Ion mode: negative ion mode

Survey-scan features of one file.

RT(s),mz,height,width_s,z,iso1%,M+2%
193,203.079,4.8e1,3,-,-,-
193,117.050,1.7e1,4,-,-,-
194,135.042,1.6e1,3,-,-,-
194,183.009,1.2e1,9,-,-,-
194,217.007,9.1e0,4,-,-,-
194,223.069,8.1e0,5,-,-,-
194,172.827,9.7e0,5,-,-,-
194,116.045,6.1e0,4,-,-,-
195,424.006,5.1e0,4,-,-,-
195,173.869,1.2e1,3,-,-,-
196,285.017,4.2e1,3,-,-,-
196,429.138,2.7e1,5,-,-,-
196,482.055,2.3e1,3,-,-,-
196,145.932,6.7e0,7,-,-,-
197,486.032,1.2e1,3,-,-,-
197,134.868,7.1e0,3,-,-,-
197,275.030,5.1e0,3,-,-,-
198,343.063,1.9e1,3,-,-,-
198,217.863,6.1e0,6,-,-,-
198,180.063,5.1e0,5,-,-,-
199,118.988,4.1e0,4,-,-,-
200,170.832,1.2e1,4,-,-,-
202,452.056,3.3e1,4,-,-,-
203,998.080,3.7e1,3,-,-,-
203,477.037,5.6e1,5,-,-,-
203,935.067,4.1e1,2,-,-,-
203,116.927,3.6e1,24,-,-,-
203,1002.074,2.2e1,3,-,-,-
203,703.077,2.0e1,4,-,-,-
203,338.972,1.7e1,3,-,-,-
203,332.019,9.9e0,5,-,-,-
204,928.102,5.8e1,3,-,-,-
204,205.047,5.7e1,4,-,-,-
204,813.135,5.1e1,3,-,-,-
204,609.108,4.9e1,3,-,-,-
204,448.566,4.3e1,3,-,-,-
204,284.995,3.2e1,3,-,-,-
204,461.037,2.9e1,3,-,-,-
204,966.109,2.7e1,3,-,-,-
204,530.016,1.8e1,3,-,-,-
204,511.024,1.7e1,3,-,-,-
204,250.838,1.2e1,3,-,-,-
204,1046.996,5.2e1,3,-,-,-
204,1026.163,4.5e1,3,-,-,-
204,1048.976,2.3e1,2,1,57,-
204,367.095,1.6e1,5,-,-,-
205,597.927,5.0e1,3,-,-,-
205,345.914,3.9e1,3,-,-,-
205,499.966,2.9e1,6,-,-,-
205,517.015,2.8e1,5,-,-,-
205,489.023,2.0e1,5,-,-,-
206,517.980,5.0e1,5,-,-,-
206,453.040,3.6e1,7,-,-,-
206,449.847,2.6e1,4,-,-,-
207,115.918,9.1e0,6,-,-,-
207,162.884,6.3e0,5,-,-,-
208,784.141,1.0e1,4,-,-,-
208,467.020,5.1e0,3,-,-,-
209,118.992,6.7e0,3,-,-,-
210,267.086,5.6e1,3,-,-,-
210,551.170,4.8e1,4,-,-,-
210,206.973,9.9e0,10,-,-,-
210,132.869,7.8e0,4,-,-,-
210,134.983,5.1e0,5,-,-,-
210,178.980,7.1e0,4,-,-,-
211,172.828,8.1e0,4,-,-,-
212,162.891,5.1e0,4,-,-,-
212,636.159,2.1e1,3,-,-,-
213,493.108,2.2e1,3,-,-,-
214,680.210,1.5e1,4,-,-,-
215,396.128,2.0e1,4,-,-,-
215,784.132,1.4e1,7,-,-,-
215,173.869,1.0e1,5,-,-,-
215,135.043,7.8e0,3,-,-,-
215,496.057,4.1e1,3,-,-,-
215,455.096,2.0e1,4,-,-,-
216,134.984,8.1e0,3,-,-,-
216,145.929,8.1e0,4,-,-,-
217,178.970,6.9e0,4,-,-,-
217,173.874,6.6e0,5,-,-,-
217,152.901,5.1e0,6,-,-,-
217,128.932,4.1e0,5,-,-,-
217,117.929,5.0e0,4,-,-,-
218,451.040,2.7e1,2,-,-,-
218,611.133,1.0e1,6,-,-,-
218,463.044,7.5e0,4,-,-,-
218,162.837,7.1e0,4,-,-,-
220,829.315,5.3e0,7,-,-,-
221,299.078,3.3e1,3,-,-,-
221,729.259,9.5e0,5,-,-,-
221,359.142,1.8e1,3,-,-,-
221,449.047,1.7e1,5,-,-,-
222,156.883,4.1e0,6,-,-,-
222,183.014,1.9e1,18,-,-,-
223,118.990,1.0e1,5,-,-,-
224,775.182,4.8e1,3,-,-,-
224,593.145,3.1e1,3,-,-,-
224,385.124,1.2e1,5,-,-,-
224,785.140,8.1e0,5,-,-,-
224,146.948,7.1e0,5,-,-,-
225,102.949,2.1e1,8,-,-,-
225,178.980,6.1e0,7,-,-,-
225,1086.308,2.8e1,4,-,-,-
225,829.094,2.5e1,4,-,-,-
225,909.269,9.1e0,3,-,-,-
225,733.261,8.4e0,2,-,-,-
225,128.930,6.1e0,4,-,-,-
226,429.139,9.1e0,4,-,-,-
227,435.059,1.2e1,3,-,-,-
227,173.875,6.6e0,4,-,-,-
228,146.938,1.4e1,5,-,-,-
228,163.042,5.1e0,4,-,-,-
229,651.096,1.5e1,5,-,-,-
229,102.945,1.2e1,5,-,-,-
229,396.167,3.7e1,2,-,-,-
229,545.965,1.4e1,6,-,-,-
229,132.862,1.1e1,4,-,-,-
230,607.161,5.6e1,4,-,-,-
230,811.296,4.9e1,4,-,-,-
230,136.863,8.7e0,5,-,-,-
230,875.158,5.8e1,3,-,-,-
230,822.143,5.5e1,3,-,-,-
230,483.083,3.9e1,2,-,-,-
230,522.008,3.5e1,5,-,-,-
230,277.067,2.6e1,3,-,-,-
230,232.036,2.5e1,2,-,-,-
230,991.208,2.3e1,3,-,-,-
230,972.093,1.8e1,2,-,-,-
230,117.930,1.1e1,7,-,-,-
230,149.026,9.1e0,5,-,-,-
231,137.008,5.0e1,50,-,-,-
231,511.972,4.9e1,3,-,-,-
231,179.067,4.8e1,4,-,-,-
231,518.987,4.8e1,3,-,-,-
231,191.030,4.6e1,3,-,-,-
231,165.053,2.8e1,3,-,-,-
231,237.069,2.7e1,4,-,-,-
231,486.042,2.3e1,4,-,-,-
231,326.099,2.3e1,3,-,-,-
231,584.949,1.7e1,4,-,-,-
231,170.833,1.6e1,4,-,-,-
231,261.977,1.3e1,4,-,-,-
231,134.865,9.1e0,4,-,-,-
231,858.120,1.2e1,3,-,-,-
231,440.036,1.2e1,5,-,-,-
232,477.190,4.7e1,3,-,-,-
232,489.164,1.2e1,3,-,-,-
234,762.038,1.9e1,4,-,-,-
234,500.038,5.1e0,4,-,-,-
235,1008.048,4.6e1,2,-,-,-
235,498.075,3.6e1,3,-,-,-
235,577.977,2.5e1,5,-,-,-
235,399.155,1.2e1,3,-,-,-
235,475.043,4.1e1,4,-,-,-
235,977.143,3.1e1,3,-,-,-
235,954.113,1.0e1,4,-,-,-
236,862.156,4.4e1,4,-,-,-
236,652.115,1.3e1,4,-,-,-
237,193.051,4.8e1,3,-,-,-
237,916.077,7.1e0,4,-,-,-
238,530.026,3.3e1,4,-,-,-
238,476.001,3.0e1,2,-,-,-
238,536.983,2.7e1,2,-,-,-
238,295.079,1.6e1,4,-,-,-
238,880.075,1.3e1,4,-,-,-
238,134.868,1.0e1,9,-,-,-
239,265.072,4.3e1,3,-,-,-
239,844.087,4.1e1,3,-,-,-
239,473.999,4.0e1,3,-,-,-
239,439.032,3.5e1,4,-,-,-
239,823.180,2.9e1,3,-,-,-
239,846.104,2.8e1,3,-,-,-
239,504.056,1.4e1,4,-,-,-
239,448.045,1.1e1,5,-,-,-
239,1194.251,4.9e1,4,-,-,-
239,791.170,4.7e1,3,-,-,-
239,874.141,3.2e1,4,-,-,-
239,427.103,2.4e1,4,-,-,-
239,845.106,2.3e1,4,-,-,-
239,611.142,2.2e1,4,-,-,-
239,806.114,1.5e1,3,-,-,-
240,667.190,4.7e1,6,-,-,-
240,769.198,2.4e1,3,-,-,-
241,183.013,1.7e1,6,-,-,-
241,551.171,5.1e1,5,-,-,-
241,229.012,7.1e0,6,-,-,-
242,421.162,5.3e1,3,-,-,-
242,153.089,4.9e1,3,-,-,-
242,161.044,4.6e1,2,-,-,-
242,223.135,4.3e1,3,-,-,-
242,473.158,3.5e1,3,-,-,-
242,492.103,2.7e1,5,-,-,-
242,532.120,2.0e1,3,-,-,-
242,551.182,5.0e1,4,-,-,-
242,493.096,1.6e1,5,-,-,-
243,975.373,4.3e1,4,-,-,-
243,811.282,1.7e1,5,-,-,-
243,136.864,5.1e0,3,-,-,-
244,115.918,1.1e1,5,-,-,-
244,117.932,7.1e0,5,-,-,-
